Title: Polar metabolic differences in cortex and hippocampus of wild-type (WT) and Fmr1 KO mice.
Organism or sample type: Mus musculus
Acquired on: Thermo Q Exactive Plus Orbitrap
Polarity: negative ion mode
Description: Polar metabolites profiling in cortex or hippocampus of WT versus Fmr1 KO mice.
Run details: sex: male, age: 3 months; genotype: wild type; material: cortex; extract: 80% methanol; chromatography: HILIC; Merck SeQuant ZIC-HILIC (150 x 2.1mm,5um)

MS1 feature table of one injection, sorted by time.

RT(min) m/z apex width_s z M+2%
5.85 146.965 6.8e4 17 - -
5.85 267.093 6.8e4 4 - -
5.85 93.016 4.6e4 114 - -
5.85 319.097 3.9e4 17 - -
5.87 115.075 2.9e5 73 - -
5.87 208.028 1.1e5 20 - -
5.87 116.049 5.4e4 20 - -
5.87 247.046 3.9e4 19 - -
5.88 418.098 6.3e4 29 1 -
5.88 455.154 5.9e4 23 - -
5.90 173.986 2.1e5 19 - -
5.90 579.119 5.7e4 33 - -
5.92 121.040 2.0e5 24 - -
5.92 236.005 1.2e5 16 - -
5.92 449.025 1.1e5 16 1 -
5.92 89.021 9.0e4 10 - -
5.92 131.035 7.4e4 6 - -
5.92 438.107 3.1e4 19 - -
5.92 253.050 1.5e5 20 - -
5.92 445.115 3.8e4 13 - -
5.92 406.902 3.6e4 39 1 -
5.94 107.035 3.2e5 12 - -
5.94 83.024 2.4e5 7 - -
5.94 188.075 2.1e5 22 - -
5.94 145.051 1.8e5 7 - -
5.94 121.051 9.5e4 10 - -
5.94 118.040 8.5e4 10 - -
5.94 78.958 8.3e4 9 - -
5.94 123.055 8.0e4 20 - -
5.94 124.050 7.8e4 6 - -
5.94 136.051 7.7e4 6 - -
5.94 186.078 7.1e4 6 - -
5.94 133.051 6.7e4 7 - -
5.94 169.061 6.3e4 23 - -
5.94 162.066 6.2e4 9 - -
5.94 100.039 4.6e4 35 - -
5.94 708.684 4.4e4 30 - -
5.94 477.135 3.9e4 15 1 -
5.94 143.082 3.9e4 19 - -
5.94 86.023 3.3e4 14 - -
5.94 322.009 3.1e4 12 - -
5.94 137.071 3.1e4 17 - -
5.95 302.052 4.7e4 12 - -
5.95 527.003 3.4e4 16 - -
5.97 82.040 6.0e4 9 - -
5.97 493.146 5.5e4 10 1 -
5.97 93.008 3.2e4 25 - -
5.97 453.103 1.2e5 12 1 -
5.99 144.029 2.3e5 9 - -
5.99 320.062 8.1e4 20 1 -
5.99 475.085 4.5e4 12 - -
5.99 305.081 4.3e4 30 - -
5.99 175.115 4.1e4 69 - -
5.99 498.339 3.0e4 10 - -
6.02 155.082 1.6e5 20 - -
6.02 203.067 1.0e5 29 - -
6.02 225.064 7.9e4 14 - -
6.02 175.024 5.5e4 20 - -
6.02 268.060 5.1e4 20 - -
6.02 379.100 4.6e4 10 - -
6.02 182.012 3.7e4 9 - -
6.04 121.028 3.0e5 10 - -
6.04 136.039 1.0e5 17 - -
6.04 145.061 8.1e4 29 - -
6.04 127.050 7.8e4 26 - -
6.04 125.071 5.4e4 22 - -
6.04 264.088 3.3e4 28 - -
6.06 126.019 1.6e5 20 - -
6.06 192.033 6.5e4 19 - -
6.06 336.058 5.3e4 12 - -
6.06 84.044 4.2e4 25 - -
6.06 213.143 3.7e4 68 - -
6.06 209.054 3.5e4 13 - -
6.09 79.956 1.8e5 7 - -
6.09 230.103 1.4e5 31 1 -
6.09 116.034 1.4e5 16 - -
6.09 143.045 1.2e5 25 - -
6.09 338.073 1.2e5 16 - -
6.09 228.088 5.0e4 29 - -
6.09 189.076 4.8e4 16 - -
6.09 159.077 3.6e4 14 - -
6.09 113.034 3.6e4 23 - -
6.09 145.013 3.1e4 22 - -
6.11 107.035 2.6e5 4 - -
6.11 78.958 1.4e5 6 - -
6.11 74.023 1.4e5 30 - -
6.11 131.035 7.5e4 12 - -
6.11 130.040 6.3e4 6 - -
6.11 118.040 5.9e4 4 - -
6.11 199.015 3.9e4 19 - -
6.11 351.050 3.6e4 16 - -
6.11 136.051 3.4e4 6 - -
6.11 104.034 3.1e4 19 - -
6.14 154.050 4.0e4 20 - -
6.16 147.048 9.5e4 19 - -
6.16 189.087 9.2e4 39 - -
6.16 173.117 4.6e4 13 - -
6.18 148.062 7.0e4 20 - -
6.21 109.039 2.9e5 25 - -
6.21 243.081 2.3e5 15 - -
6.21 78.958 1.7e5 6 - -
6.21 110.035 1.2e5 20 - -
6.21 187.025 7.4e4 29 - -
6.21 304.053 4.6e4 19 - -
6.21 152.046 4.3e4 20 - -
6.21 137.060 4.2e4 139 - -
6.21 406.112 3.7e4 26 - -
6.21 103.998 3.5e4 117 - -
6.21 174.016 3.3e4 20 - -
6.21 336.080 4.8e4 19 - -
6.23 119.034 2.5e5 20 - -
6.23 124.985 1.3e5 9 - -
6.23 124.996 6.3e4 14 - -
6.23 124.945 4.8e4 19 - -
6.23 185.013 4.5e4 26 - -
6.26 264.060 1.4e5 19 - -
6.26 190.043 1.1e5 20 - -
6.26 96.976 8.6e4 32 - -
6.26 124.975 5.3e4 6 - -
6.26 124.981 5.3e4 10 - -
6.26 378.053 5.0e4 26 - -
6.26 288.996 3.5e4 14 - -
6.26 317.019 3.2e5 20 - -
6.28 125.990 1.8e5 20 - -
6.28 436.965 3.9e4 32 1 -
6.28 393.034 3.1e4 19 - -
6.29 272.972 3.1e5 13 - -
6.29 376.934 1.3e5 19 1 16
6.30 315.003 1.4e5 14 - -
6.30 207.003 1.1e5 23 - -
6.30 333.003 1.1e5 15 1 -
6.30 110.984 1.0e5 26 - -
6.30 122.975 9.5e4 88 - -
6.30 348.097 6.2e4 19 1 -
6.30 298.957 6.2e4 14 - -
6.30 152.995 5.8e4 36 - -
6.30 476.108 5.3e4 13 - -
6.30 318.022 4.7e4 3 - -
6.30 358.988 4.6e4 31 - -
6.30 274.968 3.0e4 14 - -
6.33 131.035 8.5e4 10 - -
6.33 126.904 8.0e4 25 - -
6.33 146.972 6.7e4 20 - -
6.33 286.189 3.9e4 23 - -
6.33 86.023 3.1e4 48 - -
6.35 222.098 2.6e5 30 - -
6.35 145.051 2.4e5 6 - -
6.35 83.024 2.3e5 6 - -
6.35 132.056 2.2e5 7 - -
6.35 91.029 1.5e5 7 - -
6.35 148.051 1.3e5 4 - -
6.35 122.035 1.2e5 6 - -
6.35 136.051 1.1e5 4 - -
6.35 105.045 9.9e4 6 - -
6.35 130.040 9.6e4 7 - -
6.35 134.035 9.5e4 7 - -
6.35 157.051 9.5e4 6 - -
6.35 346.081 9.4e4 20 - -
6.35 92.024 9.3e4 6 - -
6.35 150.066 9.1e4 6 - -
6.35 120.056 9.1e4 12 - -
6.35 96.976 7.8e4 6 - -
6.35 121.051 7.7e4 7 - -
6.35 133.051 7.1e4 6 - -
6.35 107.024 7.1e4 4 - -
6.35 123.055 6.8e4 9 - -
6.35 81.044 6.2e4 22 - -
6.35 175.062 6.1e4 7 - -
6.35 124.050 6.0e4 6 - -
6.35 186.078 5.9e4 4 - -
6.35 189.077 5.5e4 9 - -
6.35 95.024 4.5e4 7 - -
6.35 187.061 4.5e4 4 - -
6.35 94.029 4.2e4 95 - -
6.35 429.092 4.1e4 15 1 -
6.35 113.023 3.4e4 56 - -
6.35 164.064 3.1e4 22 - -
6.35 186.965 3.0e4 13 - -
6.38 350.109 1.1e5 34 1 -
6.38 125.035 4.1e4 33 - -
6.38 223.028 3.2e4 29 - -
6.38 369.061 7.3e4 16 - -
6.40 146.081 1.6e5 20 - -
6.40 158.045 6.9e4 26 - -
6.40 144.957 5.4e4 20 - -
6.40 78.966 5.1e4 128 - -
6.40 123.901 5.1e4 144 - -
6.40 221.066 3.5e4 22 - -
6.43 121.028 3.1e5 6 - -
6.43 88.039 2.3e5 25 - -
6.43 258.182 5.5e4 16 1 -
6.43 392.073 3.6e4 23 - -
6.43 250.072 5.6e4 22 - -
6.45 155.045 2.5e5 30 - -
6.45 359.077 5.7e4 14 - -
6.45 135.030 3.8e4 9 - -
6.47 153.030 1.6e5 12 - -
6.47 277.025 1.2e5 12 - -
6.50 108.019 1.1e5 7 - -
6.50 251.067 8.2e4 16 - -
